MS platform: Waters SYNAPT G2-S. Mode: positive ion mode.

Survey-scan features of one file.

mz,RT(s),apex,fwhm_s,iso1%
335.2357,436,1.9e4,21,-
319.2410,436,1.5e4,30,26
159.1168,436,1.2e4,16,-
343.2626,436,8.9e3,16,-
263.1627,436,7.6e3,16,-
405.1858,436,5.6e3,21,28
128.0620,436,5.5e3,35,-
145.1010,436,5.4e3,35,-
227.1426,436,5.1e3,30,-
517.2991,436,4.1e3,30,-
213.1630,436,4.0e3,38,-
161.1326,436,3.6e3,38,-
131.0858,436,3.5e3,42,-
115.0544,436,3.5e3,35,-
143.0852,436,3.4e3,35,-
155.0855,436,3.4e3,35,-
133.1013,436,3.4e3,35,-
377.2269,436,3.2e3,30,-
142.0772,436,3.0e3,30,-
165.0696,436,3.0e3,35,-
309.2559,436,3.0e3,16,-
498.3241,436,3.0e3,33,-
169.1010,436,2.8e3,30,-
105.0698,436,2.8e3,42,-
129.0691,436,2.7e3,30,-
197.1321,436,2.5e3,38,-
241.1949,436,2.4e3,25,-
193.1208,436,2.4e3,30,-
225.1633,436,2.3e3,35,-
223.1473,436,2.3e3,30,-
239.1791,436,2.1e3,25,-
536.2335,436,2.1e3,38,-
273.1844,436,2.0e3,42,-
121.1015,436,1.9e3,30,-
210.1356,436,1.9e3,25,-
229.1583,436,1.9e3,30,-
181.1223,436,1.9e3,26,-
459.2705,436,1.9e3,43,-
161.0958,436,1.8e3,71,-
464.2780,441,5.4e4,35,23
522.2820,441,9.3e3,30,26
509.2845,441,7.4e3,35,-
485.2491,441,3.9e3,21,-
504.2698,441,2.3e3,38,-
259.0940,441,2.2e3,21,-
483.2953,441,2.1e3,12,-
250.1773,445,5.7e4,14,16
457.3279,445,1.9e4,12,33
281.1717,445,1.4e4,22,-
570.2144,445,9.0e3,35,47
250.6102,445,8.9e3,30,28
475.3387,445,5.3e3,33,-
569.2111,445,4.5e3,30,-
551.1979,445,3.4e3,30,-
427.2823,445,3.3e3,38,-
483.2707,445,2.8e3,43,-
193.1586,445,2.5e3,21,-
552.2039,445,2.3e3,25,-
126.0219,445,2.2e3,30,-
259.6152,445,2.1e3,25,-
462.2653,450,3.6e5,30,26
480.2756,450,1.3e5,30,28
538.2779,450,1.0e5,30,28
473.3238,450,9.9e4,17,29
455.3135,450,7.9e4,14,31
498.2859,450,5.2e4,30,29
437.3032,450,4.3e4,14,-
554.2442,450,3.7e4,38,29
560.2600,450,3.7e4,35,30
495.3056,450,2.8e4,14,-
411.3239,450,2.7e4,22,-
572.2156,450,2.6e4,30,33
439.3182,450,2.1e4,12,29
520.2675,450,1.6e4,30,34
393.3134,450,1.4e4,22,-
280.1094,450,1.3e4,30,31
516.2964,450,1.1e4,30,-
485.3241,450,1.1e4,17,-
467.3136,450,1.1e4,17,36
413.2642,450,8.6e3,35,26
497.3204,450,8.3e3,35,-
407.2922,450,8.2e3,35,-
421.3078,450,7.0e3,24,-
199.1481,450,6.9e3,35,-
245.1531,450,6.9e3,35,-
173.1324,450,6.5e3,17,-
502.2568,450,6.4e3,35,-
209.1322,450,6.2e3,30,-
185.1323,450,6.0e3,35,-
259.5965,450,5.9e3,30,34
281.1083,450,5.5e3,30,36
201.1638,450,5.3e3,17,-
465.2655,450,5.2e3,26,-
187.1481,450,5.1e3,17,-
175.1479,450,5.0e3,22,-
157.1012,450,4.7e3,35,-
484.2464,450,4.7e3,30,-
576.2328,450,4.6e3,30,-
141.0700,450,4.3e3,35,-
289.1773,450,4.0e3,14,-
183.1168,450,4.0e3,35,-
279.1098,450,4.0e3,30,-
533.3224,450,3.5e3,30,-
395.2545,450,3.2e3,30,26
119.0859,450,3.2e3,42,-
483.2758,450,2.9e3,30,-
191.1431,450,2.9e3,43,-
233.1527,450,2.8e3,26,-
247.1688,450,2.7e3,47,-
258.5960,450,2.6e3,30,-
147.1167,450,2.5e3,30,-
536.1951,450,2.5e3,30,-
152.0620,450,2.4e3,47,-
227.1792,450,2.4e3,30,-
287.2000,450,2.4e3,45,-
203.1793,450,2.3e3,26,-
179.0850,450,2.3e3,30,-
544.1792,450,2.2e3,30,-
260.5949,450,2.2e3,30,-
563.2272,450,2.2e3,21,-
221.1529,450,2.2e3,29,-
153.0696,450,2.1e3,30,-
598.2102,450,2.0e3,26,-
576.2087,450,2.0e3,30,-
189.1633,450,2.0e3,38,-
355.2621,454,7.2e4,17,-
247.1308,454,2.4e3,24,-
279.1566,459,6.6e3,16,-
463.3031,459,5.7e3,24,-
271.1874,459,3.5e3,12,-
263.1286,462,8.1e4,12,-
173.0797,462,6.3e3,17,-
387.1780,462,4.7e3,26,-
511.2812,466,2.6e3,21,-
437.3033,471,1.4e4,21,-
389.1920,471,8.4e3,17,20
501.3189,471,6.7e3,17,-
133.0642,471,6.1e3,25,-
335.2189,471,3.7e3,21,-
311.2182,471,3.6e3,29,-
445.2929,474,1.1e5,12,27
269.2260,474,5.1e4,13,-
483.3075,474,1.4e4,17,-
411.2878,474,9.6e3,13,-
429.2985,474,7.6e3,13,27
469.2919,474,6.0e3,17,37
449.3230,474,4.1e3,12,-
199.1482,474,2.9e3,17,-
509.2839,479,3.7e3,17,-
469.3277,479,2.5e3,33,-
423.2884,479,2.1e3,59,-
285.1843,479,1.9e3,21,-
397.3090,483,1.0e4,24,-
415.3188,483,6.0e3,21,-
359.2182,483,3.8e3,21,-
215.8890,483,3.7e3,80,-
437.1914,488,2.6e4,21,-
279.1231,488,1.0e4,36,-
115.9642,488,9.1e3,109,-
141.9834,488,8.8e3,80,-
165.0483,488,7.2e3,16,-
277.1409,488,5.3e3,16,-
117.9596,488,4.1e3,113,-
140.9921,488,2.0e3,88,-
385.2333,491,1.0e4,12,-
315.1925,491,6.6e3,17,-
267.2096,491,4.5e3,12,-
343.2230,491,3.5e3,17,-
285.2208,491,2.7e3,16,-
221.0802,491,2.6e3,47,-
357.2027,491,2.3e3,17,-
332.3296,495,1.5e4,12,-
540.3029,495,1.1e4,24,-
361.2332,495,1.0e4,12,-
464.2801,495,1.0e4,29,-
337.2339,495,4.5e3,12,-
423.3234,495,3.2e3,30,-
295.1002,500,1.1e5,21,-
516.3032,500,6.2e4,29,-
139.9879,500,2.2e4,105,-
100.9569,500,1.3e4,97,-
373.1961,500,1.0e4,12,-
439.3189,500,5.7e3,21,-
492.3051,500,5.2e3,12,-
522.2828,500,4.6e3,26,-
457.3270,500,4.5e3,17,-
317.2088,500,4.4e3,26,-
421.3074,500,4.2e3,16,-
126.9599,500,3.7e3,54,-
243.8841,500,3.4e3,119,-
165.9911,500,2.8e3,115,-
299.1998,500,2.8e3,29,-
100.5102,500,2.1e3,76,-
293.1735,500,2.1e3,38,-
361.1995,500,2.0e3,12,-
401.1909,500,2.0e3,16,-
259.1663,500,2.0e3,21,-
359.2389,504,4.8e4,12,-
413.3021,504,1.5e4,26,-
395.2921,504,3.3e3,22,-
